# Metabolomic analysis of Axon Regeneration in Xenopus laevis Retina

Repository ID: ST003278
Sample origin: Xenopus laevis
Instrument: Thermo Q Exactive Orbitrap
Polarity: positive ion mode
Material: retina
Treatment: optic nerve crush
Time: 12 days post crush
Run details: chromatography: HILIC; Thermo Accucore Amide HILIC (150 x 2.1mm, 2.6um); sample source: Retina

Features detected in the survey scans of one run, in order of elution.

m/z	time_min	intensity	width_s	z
147.1206	2.86	9.6e4	9	-
288.2888	2.87	9.9e5	21	1
348.3251	2.87	7.8e5	14	1
228.2681	2.87	7.6e5	32	1
138.0426	2.87	6.1e5	22	-
282.3149	2.87	5.4e5	12	1
748.5259	2.87	5.4e5	22	1
155.0753	2.87	4.0e5	21	-
318.2783	2.87	3.8e5	12	-
159.0274	2.87	3.5e5	7	-
316.3202	2.87	3.4e5	24	-
285.3273	2.87	3.2e5	14	-
312.2888	2.87	3.1e5	12	-
366.2913	2.87	3.1e5	12	-
867.5711	2.87	2.6e5	24	-
812.5211	2.87	2.4e5	24	1
388.2407	2.87	2.3e5	7	1
338.2599	2.87	2.2e5	19	-
242.2836	2.87	2.1e5	25	-
282.1903	2.87	2.0e5	12	-
334.2862	2.87	1.9e5	35	-
371.0913	2.87	1.9e5	9	-
91.0545	2.87	1.8e5	10	-
814.5368	2.87	1.8e5	22	1
378.2417	2.87	1.7e5	4	-
362.3043	2.87	1.7e5	25	-
750.5426	2.87	1.7e5	35	1
296.2939	2.87	1.6e5	15	-
306.3057	2.87	1.5e5	13	-
784.4884	2.87	1.5e5	12	-
360.2886	2.87	1.5e5	4	-
155.0690	2.87	1.3e5	21	-
93.1696	2.87	1.3e5	21	-
399.2496	2.87	1.3e5	16	-
71.0820	2.87	1.2e5	28	-
220.2055	2.87	1.2e5	28	-
279.0642	2.87	9.9e4	7	-
390.3355	2.87	9.8e4	13	-
124.0824	2.89	4.3e5	198	-
788.5208	2.89	2.4e5	17	-
811.5080	2.89	1.3e5	18	-
82.0422	2.89	1.3e5	88	-
786.5053	2.89	1.2e5	23	-
83.0620	2.94	6.8e5	12	-
230.2473	2.94	4.0e5	21	-
369.3829	2.94	1.4e5	7	-
762.5051	2.96	2.5e5	18	-
156.1380	2.96	2.3e5	27	-
348.2094	2.98	1.2e6	7	1
120.0556	2.98	3.5e5	229	-
635.3653	2.98	1.7e5	16	-
300.3082	2.98	1.6e5	42	-
101.1076	2.98	1.3e5	50	-
272.2769	2.98	1.3e5	43	-
764.5208	3.00	1.4e6	16	1
790.5364	3.00	1.0e6	20	1
793.5554	3.00	5.7e5	19	1
766.5379	3.00	4.0e5	15	1
253.0924	3.00	3.3e5	12	-
738.5051	3.00	2.8e5	14	1
285.3272	3.00	2.2e5	6	1
528.2707	3.00	1.6e5	18	-
314.3238	3.00	1.5e5	47	-
722.5106	3.00	1.5e5	19	-
768.5530	3.00	1.4e5	20	1
789.5239	3.00	1.2e5	19	-
91.0543	3.00	1.1e5	7	-
384.3461	3.00	9.3e4	20	-
574.3125	3.01	9.8e4	30	-
906.5982	3.03	8.1e5	5	1
97.6175	3.03	3.7e5	4	-
97.6167	3.03	1.2e5	4	-
153.1383	3.03	1.0e5	28	-
792.5526	3.05	1.0e6	19	-
258.2785	3.05	5.7e5	26	1
882.5910	3.05	3.2e5	5	-
402.3567	3.05	2.6e5	7	1
909.6179	3.05	2.4e5	5	-
203.1386	3.05	1.8e5	26	-
564.3951	3.05	1.4e5	12	-
430.3880	3.05	1.3e5	16	-
200.2368	3.05	1.3e5	28	-
314.3407	3.05	1.2e5	20	-
511.3018	3.05	1.2e5	19	-
183.1003	3.05	1.1e5	29	-
97.8413	3.05	1.0e5	8	-
139.0498	3.05	9.8e4	36	-
740.5203	3.05	9.6e4	13	-
274.2734	3.05	9.4e4	34	-
124.0868	3.07	1.4e6	18	1
86.0968	3.07	1.4e6	7	-
104.1072	3.07	1.1e6	7	-
299.3049	3.07	9.0e5	41	-
271.2736	3.07	8.8e5	43	-
228.2317	3.07	8.2e5	20	-
286.3096	3.07	7.6e5	14	1
278.0664	3.07	7.3e5	7	2
314.3044	3.07	6.8e5	42	-
313.3204	3.07	6.2e5	48	-
285.2893	3.07	5.9e5	43	1
236.1501	3.07	4.4e5	18	-
528.3282	3.07	4.1e5	18	1
155.1175	3.07	3.2e5	15	-
193.1332	3.07	2.9e5	38	-
428.3724	3.07	2.7e5	9	-
285.3274	3.07	2.5e5	4	1
244.2629	3.07	2.3e5	12	-
302.1101	3.07	1.7e5	10	-
212.1429	3.07	1.7e5	12	-
272.2940	3.07	1.6e5	16	-
330.3146	3.07	1.4e5	13	-
763.5081	3.07	1.3e5	17	-
210.1340	3.07	1.3e5	12	-
227.1537	3.07	1.3e5	14	-
321.2918	3.07	1.2e5	36	-
440.2666	3.07	1.1e5	32	-
171.1488	3.07	1.0e5	60	-
217.1542	3.07	9.8e4	15	-
226.1280	3.07	9.2e4	23	-
287.3404	3.07	9.2e4	13	-
830.5676	3.08	1.1e6	5	1
856.5834	3.08	6.2e5	4	-
828.5520	3.08	3.9e5	5	-
826.5363	3.08	2.4e5	8	-
207.0984	3.08	9.2e4	19	-
818.6038	3.10	9.2e5	4	-
790.5726	3.10	6.1e5	4	1
818.5679	3.10	2.3e5	7	-
98.0433	3.10	1.4e5	99	-
778.5363	3.12	1.5e6	4	1
809.5869	3.12	1.4e6	6	-
794.6054	3.12	6.3e5	4	1
89.7291	3.12	5.6e5	4	-
764.5572	3.12	5.3e5	5	1
92.7321	3.12	4.4e5	4	-
811.6031	3.12	3.3e5	7	-
766.5733	3.12	3.3e5	6	1
554.2865	3.12	2.9e5	7	-
92.8436	3.12	2.4e5	5	-
820.5833	3.12	1.6e5	5	1
89.8406	3.12	1.4e5	7	-
89.8415	3.12	1.3e5	5	-
776.5203	3.12	9.2e4	10	-
250.1041	3.13	4.0e5	8	-
408.2440	3.13	1.2e5	18	-
229.2351	3.13	1.2e5	20	-
508.3328	3.13	1.0e5	8	-
728.5207	3.15	1.6e5	7	-
786.5994	3.17	1.2e6	5	1
784.5841	3.17	8.8e5	4	1
756.5524	3.17	7.9e5	4	1
744.5883	3.17	4.1e5	4	1
716.5571	3.17	3.7e5	5	-
96.0559	3.17	3.2e5	99	-
754.5365	3.17	2.7e5	5	1
84.2844	3.17	2.5e5	3	-
81.3932	3.17	1.5e5	5	-
822.5991	3.17	1.4e5	7	-
772.5833	3.17	9.8e4	22	-
94.0529	3.19	1.3e5	207	-
279.1304	3.19	1.0e5	7	-
854.5680	3.20	1.2e6	15	1
852.5516	3.20	1.2e6	15	1
906.5984	3.20	8.9e5	15	1
908.6148	3.20	5.4e5	15	1
97.6175	3.20	3.7e5	13	-
97.7290	3.20	1.9e5	9	-
97.8414	3.20	1.3e5	15	-
704.5208	3.22	4.5e5	6	-
706.5367	3.24	1.3e6	4	1
718.5730	3.24	9.0e5	6	1
788.6153	3.24	4.8e5	5	1
343.2946	3.24	1.5e5	7	-
272.1849	3.27	1.3e6	17	1
337.2397	3.27	1.1e6	8	1
263.0882	3.27	6.8e5	6	1
353.1444	3.27	4.6e5	8	1
282.3149	3.27	4.2e5	5	-
378.1971	3.27	3.7e5	23	1
346.2215	3.27	3.1e5	18	1
828.5519	3.27	2.3e5	19	1
277.1134	3.27	2.1e5	9	-
317.2144	3.27	1.8e5	8	-
574.9096	3.27	1.6e5	7	-
315.3078	3.27	1.4e5	12	-
296.2940	3.27	1.3e5	6	-
89.3936	3.27	1.2e5	6	-
243.1486	3.27	1.2e5	20	-
610.3702	3.27	1.1e5	6	-
621.4387	3.27	1.0e5	10	-
376.3565	3.27	9.9e4	6	-
805.5553	3.29	1.5e6	19	-
86.0968	3.29	1.2e6	4	-
144.9819	3.29	1.0e6	9	-
248.2214	3.29	9.0e5	5	-
104.1072	3.29	8.8e5	7	-
146.1173	3.29	7.2e5	4	-
830.5677	3.29	6.5e5	20	1
233.2007	3.29	5.7e5	7	1
146.9800	3.29	4.9e5	9	-
